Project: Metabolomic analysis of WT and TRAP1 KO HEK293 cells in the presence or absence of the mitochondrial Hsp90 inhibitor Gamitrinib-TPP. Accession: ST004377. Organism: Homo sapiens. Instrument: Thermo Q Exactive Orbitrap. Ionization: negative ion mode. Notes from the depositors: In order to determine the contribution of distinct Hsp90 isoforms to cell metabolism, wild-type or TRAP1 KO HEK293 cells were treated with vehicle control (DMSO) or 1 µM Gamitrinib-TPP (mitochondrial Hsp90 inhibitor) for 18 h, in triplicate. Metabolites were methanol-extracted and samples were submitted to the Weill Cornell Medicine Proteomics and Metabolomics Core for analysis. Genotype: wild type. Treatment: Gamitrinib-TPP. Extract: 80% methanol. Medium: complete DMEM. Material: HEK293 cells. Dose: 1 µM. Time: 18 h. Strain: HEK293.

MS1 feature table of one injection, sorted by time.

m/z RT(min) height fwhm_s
253.915 14.71 1.0e5 22
282.953 14.71 8.4e4 14
98.964 14.71 8.0e4 20
97.960 14.71 7.7e4 21
350.891 14.71 6.9e4 17
324.909 14.71 6.6e4 11
158.010 14.71 6.1e4 21
176.917 14.71 4.6e4 11
218.905 14.71 4.5e4 14
272.930 14.71 4.4e4 24
342.920 14.71 4.0e4 11
217.948 14.71 4.0e4 13
394.924 14.71 3.2e4 9
384.886 14.71 3.1e4 18
256.971 14.71 2.9e4 12
272.922 14.73 2.2e5 28
330.892 14.73 2.0e5 25
175.937 14.73 1.9e5 17
176.933 14.73 1.1e5 14
332.881 14.73 9.4e4 16
195.927 14.73 8.6e4 12
156.936 14.73 7.2e4 25
245.952 14.73 5.4e4 21
314.871 14.73 4.8e4 17
218.915 14.73 3.1e4 12
298.922 14.73 3.0e4 16
374.899 14.73 2.4e4 8
254.904 14.75 2.8e5 17
272.915 14.75 2.7e5 17
442.018 14.75 2.5e5 20
178.963 14.75 1.6e5 17
218.945 14.75 1.2e5 16
196.932 14.75 1.1e5 13
535.085 14.75 8.9e4 14
118.942 14.75 6.2e4 16
238.892 14.75 5.0e4 12
232.884 14.75 4.1e4 13
260.873 14.75 3.9e4 12
236.893 14.75 3.3e4 13
306.909 14.75 2.6e4 14
250.145 14.75 2.5e4 18
118.030 14.75 2.3e4 16
96.964 14.78 5.8e4 30
232.893 14.78 3.5e4 14
89.027 14.78 2.9e4 20
289.961 14.78 2.9e4 17
156.042 14.78 2.3e4 55
773.212 14.80 8.4e4 14
269.950 14.80 5.1e4 17
82.030 14.80 2.9e4 7
273.002 14.80 2.5e4 11
120.032 14.80 2.5e4 20
386.096 14.82 1.9e5 16
282.971 14.82 8.5e4 20
604.073 14.82 6.8e4 16
443.021 14.82 3.5e4 11
140.967 14.82 3.4e4 20
166.055 14.82 2.9e4 43
270.949 14.82 2.7e4 12
344.030 14.82 2.7e4 11
119.039 14.82 2.6e4 38
564.955 14.84 3.2e5 17
271.925 14.84 1.9e5 26
252.960 14.84 1.2e5 16
426.879 14.84 9.8e4 25
602.922 14.84 7.1e4 16
586.937 14.84 6.0e4 20
299.956 14.84 5.7e4 21
504.944 14.86 1.8e5 20
240.977 14.86 1.2e5 16
526.926 14.86 6.5e4 17
624.895 14.86 4.0e4 16
408.869 14.86 3.3e4 18
493.946 14.86 3.0e4 8
542.929 14.86 2.5e4 9
275.018 14.89 1.4e5 21
354.062 14.89 5.8e4 16
203.056 14.89 2.9e4 16
323.029 14.89 2.8e4 16
139.999 14.89 2.5e4 34
336.016 14.91 8.5e4 16
300.951 14.93 1.3e5 22
260.910 14.93 4.0e4 84
262.039 14.93 3.4e4 13
265.148 14.93 3.1e4 21
339.200 14.93 3.0e4 39
646.890 14.93 3.0e4 17
202.072 14.93 2.8e4 11
228.052 14.93 2.5e4 12
156.013 14.93 2.4e4 22
349.939 14.93 2.3e4 12
200.987 14.95 2.5e5 18
137.941 14.95 1.9e5 17
254.991 14.95 1.9e5 13
246.062 14.95 1.7e5 13
408.880 14.95 1.4e5 16
338.888 14.95 3.4e4 38
139.938 14.95 2.9e4 8
273.884 14.95 2.3e4 9
175.947 14.97 2.1e5 79
176.951 14.97 6.8e4 79
236.903 14.97 6.8e4 20
349.912 14.97 5.3e4 16
162.956 14.97 5.1e4 11
110.940 14.97 3.5e4 87
255.913 14.97 3.5e4 20
314.881 14.99 2.6e5 18
253.924 14.99 2.2e5 80
437.142 14.99 1.1e5 13
356.898 14.99 6.6e4 17
374.847 14.99 5.2e4 18
350.909 14.99 3.6e4 12
296.870 14.99 3.2e4 9
315.880 14.99 2.7e4 13
358.887 14.99 2.5e4 20
202.943 14.99 2.3e4 17
176.944 15.02 1.3e5 79
96.988 15.02 2.9e4 249
409.879 15.02 2.8e4 13
290.968 15.04 1.1e5 13
313.891 15.04 1.1e5 16
235.914 15.04 1.1e5 18
372.858 15.04 4.5e4 13
456.846 15.04 3.2e4 46
486.856 15.04 2.7e4 9
352.861 15.04 2.4e4 45
363.035 15.06 7.0e4 16
240.485 15.06 3.6e4 18
303.459 15.06 3.0e4 18
124.052 15.06 2.9e4 280
325.071 15.06 2.5e4 7
503.960 15.08 9.3e4 18
251.470 15.08 8.7e4 17
585.953 15.08 3.2e4 13
228.018 15.08 2.5e4 22
402.011 15.10 1.5e5 20
190.950 15.10 5.7e4 5
502.929 15.10 4.4e4 34
84.009 15.10 2.5e4 38
182.046 15.10 2.4e4 13
563.971 15.13 7.9e4 18
282.479 15.13 7.9e4 16
300.458 15.13 7.4e4 20
601.939 15.13 3.1e4 13
89.027 15.13 2.7e4 28
482.980 15.15 5.9e4 18
174.939 15.15 3.7e4 64
219.176 15.15 2.9e4 58
191.013 15.17 2.9e5 21
191.028 15.17 2.1e5 25
371.975 15.17 1.5e5 18
293.998 15.17 1.3e5 29
191.008 15.17 1.0e5 21
373.971 15.17 7.6e4 21
191.007 15.17 4.8e4 30
451.949 15.17 2.8e4 13
119.032 15.17 2.5e4 33
275.008 15.17 2.5e4 14
140.047 15.17 2.4e4 58
525.942 15.19 2.8e4 17
332.961 15.19 2.6e4 14
160.062 15.19 2.4e4 37
173.057 15.19 2.3e4 17
273.011 15.21 1.5e5 21
135.020 15.21 4.2e4 228
155.009 15.21 3.2e4 70
191.003 15.21 3.1e4 14
155.021 15.21 2.5e4 34
133.052 15.21 2.4e4 32
310.979 15.24 5.3e4 16
168.999 15.24 4.2e4 22
213.002 15.26 4.7e4 21
449.952 15.26 3.0e4 14
129.970 15.26 2.8e4 228
76.970 15.26 2.7e4 43
295.004 15.26 2.7e4 16
340.924 15.26 2.3e4 12
128.072 15.26 2.3e4 42
85.030 15.28 1.3e5 49
189.041 15.28 8.2e4 17
374.968 15.28 3.2e4 21
128.933 15.30 3.6e4 319
450.949 15.32 1.0e5 30
191.088 15.32 5.1e4 18
78.959 15.34 2.5e5 7
131.083 15.34 2.4e5 32
396.854 15.34 4.2e4 86
316.888 15.34 3.5e4 96
113.989 15.34 2.6e4 42
136.052 15.34 2.4e4 7
153.056 15.34 2.3e4 9
360.971 15.37 7.9e4 43
358.870 15.37 3.6e4 84
480.829 15.37 3.0e4 45
458.948 15.37 2.6e4 16
280.910 15.37 2.5e4 38
304.061 15.39 7.0e4 16
262.057 15.39 3.5e4 13
161.036 15.39 2.5e4 43
238.911 15.41 4.6e4 97
